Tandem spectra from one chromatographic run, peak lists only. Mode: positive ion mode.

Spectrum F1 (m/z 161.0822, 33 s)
strong (>30%): 53.927 53.937 103.998 133.064 137.967 137.986 148.893

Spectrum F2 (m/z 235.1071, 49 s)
strong (>30%): 151.039 235.106
medium (5-30%): 111.053 131.974
weak (<5%): 113.963 175.111 179.106 189.091 193.050 193.086 193.123 217.085 217.123 217.159 229.928

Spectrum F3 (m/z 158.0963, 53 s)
strong (>30%): 158.096
medium (5-30%): 125.002
weak (<5%): 97.007 102.091 106.992 112.075 130.007 134.972 140.070 143.012 148.018

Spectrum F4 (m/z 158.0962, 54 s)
strong (>30%): 158.096
medium (5-30%): 125.002
weak (<5%): 97.007 102.091 106.991 130.008 140.070 143.012 148.018

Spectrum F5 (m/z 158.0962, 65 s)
strong (>30%): 125.002 158.096
medium (5-30%): 97.007 106.992
weak (<5%): 102.091 130.008 143.013 148.018

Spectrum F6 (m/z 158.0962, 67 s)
strong (>30%): 125.002 158.096
medium (5-30%): 97.007 106.991
weak (<5%): 112.075 130.008 134.972 139.981 140.070 148.018

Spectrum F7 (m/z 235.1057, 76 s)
strong (>30%): 151.039 235.106
medium (5-30%): 111.053
weak (<5%): 131.973 133.101 175.074 175.086 177.089 189.089 189.126 193.121 207.064 217.013 217.122 217.158

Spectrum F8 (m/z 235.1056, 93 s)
strong (>30%): 151.039 235.106
medium (5-30%): 111.053
weak (<5%): 131.974 161.096 175.075 175.112 175.147 189.055 189.091 193.050 193.085 193.121 207.030 217.012 217.085 217.122

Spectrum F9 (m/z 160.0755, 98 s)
strong (>30%): 160.075
medium (5-30%): 160.086 160.111

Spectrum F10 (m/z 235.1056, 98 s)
strong (>30%): 151.039 235.106
medium (5-30%): 111.053
weak (<5%): 131.973 148.989 149.997 161.095 175.075 179.107 189.091 193.049 207.029 217.013 217.049 217.123 217.158

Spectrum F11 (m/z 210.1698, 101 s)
strong (>30%): 192.101 193.048
medium (5-30%): 99.091 108.957 110.059 128.069 128.106 131.973 144.959 149.022 150.054 158.077 160.074 164.069 164.106 165.054 166.085 168.064 169.943 178.085 178.120 182.080 182.152 186.963 187.005 192.027 192.065 192.135 194.831
weak (<5%): 53.953 60.993 85.048

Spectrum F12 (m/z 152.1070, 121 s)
strong (>30%): 152.107
weak (<5%): 124.076

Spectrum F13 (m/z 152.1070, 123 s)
strong (>30%): 152.107
weak (<5%): 124.076

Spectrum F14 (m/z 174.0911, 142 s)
strong (>30%): 174.091
weak (<5%): 156.080

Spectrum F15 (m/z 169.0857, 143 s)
strong (>30%): 169.087
medium (5-30%): 109.064 123.080 127.075 141.054 141.090 151.075
weak (<5%): 79.054 81.070 85.028 95.049 95.085 97.064 99.043 105.070 107.085 109.028 111.044 113.059 123.044 125.059 125.095 127.039 133.065 137.058 141.069 151.038 151.122 155.033

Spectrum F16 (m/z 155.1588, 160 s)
strong (>30%): 92.060 121.098 155.159
medium (5-30%): 91.054

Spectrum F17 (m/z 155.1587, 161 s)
strong (>30%): 121.098 155.159
medium (5-30%): 91.054 92.060
weak (<5%): 95.049 109.064

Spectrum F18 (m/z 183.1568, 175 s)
strong (>30%): 165.146
medium (5-30%): 183.158
weak (<5%): 123.080 165.091

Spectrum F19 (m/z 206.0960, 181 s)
strong (>30%): 206.096
weak (<5%): 174.091 188.069 188.106 188.143

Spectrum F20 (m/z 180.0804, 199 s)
strong (>30%): 180.081
weak (<5%): 162.090 162.128

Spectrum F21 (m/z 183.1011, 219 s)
strong (>30%): 183.104
medium (5-30%): 99.044 123.080 137.096 141.091 155.106 165.091
weak (<5%): 81.070 95.049 95.085 105.069 109.064 109.101 113.059 119.085 121.101 123.044 125.059 137.059 141.054 147.080 151.074 155.071 165.055

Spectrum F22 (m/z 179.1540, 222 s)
strong (>30%): 179.154
weak (<5%): 119.085 133.064 133.101 137.060 137.096 151.075 151.111 161.060 161.096

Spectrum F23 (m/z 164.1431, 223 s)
strong (>30%): 164.143
weak (<5%): 136.047 136.075 140.062

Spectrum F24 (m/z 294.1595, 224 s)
strong (>30%): 294.159
weak (<5%): 240.149

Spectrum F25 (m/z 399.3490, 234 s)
strong (>30%): 182.190

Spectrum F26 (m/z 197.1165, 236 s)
strong (>30%): 179.106 197.119
medium (5-30%): 107.085 133.101 135.116 137.059 137.096 151.111 161.096 179.070
weak (<5%): 93.070 109.064 119.085 123.080 139.075 151.075 155.070 155.106 165.055

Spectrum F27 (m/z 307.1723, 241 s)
strong (>30%): 185.136 307.173
medium (5-30%): 186.139

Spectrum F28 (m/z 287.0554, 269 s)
strong (>30%): 264.040
medium (5-30%): 282.050 287.055
weak (<5%): 246.029

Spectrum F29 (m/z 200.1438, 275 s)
strong (>30%): 200.143
weak (<5%): 194.069

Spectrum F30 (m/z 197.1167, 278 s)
strong (>30%): 155.106 197.119
medium (5-30%): 109.101 125.096 133.101 137.096 139.075 151.075 151.111 161.095 179.106
weak (<5%): 71.011 83.084 93.068 95.084 97.063 107.084 109.064 111.078 113.059 119.085 123.080 125.059 135.116 137.059 153.091 155.070 165.054 165.090 169.064 169.101 169.122 179.070 185.038 187.053 191.048

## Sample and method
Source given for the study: environmental samples
Mass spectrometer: LTQ Orbitrap Elite
Site: Imperial Beach
Method: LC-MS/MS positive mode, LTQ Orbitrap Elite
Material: aerosol
Latitude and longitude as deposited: 32.58 N, 117.13 W
Setting: coastal air
Data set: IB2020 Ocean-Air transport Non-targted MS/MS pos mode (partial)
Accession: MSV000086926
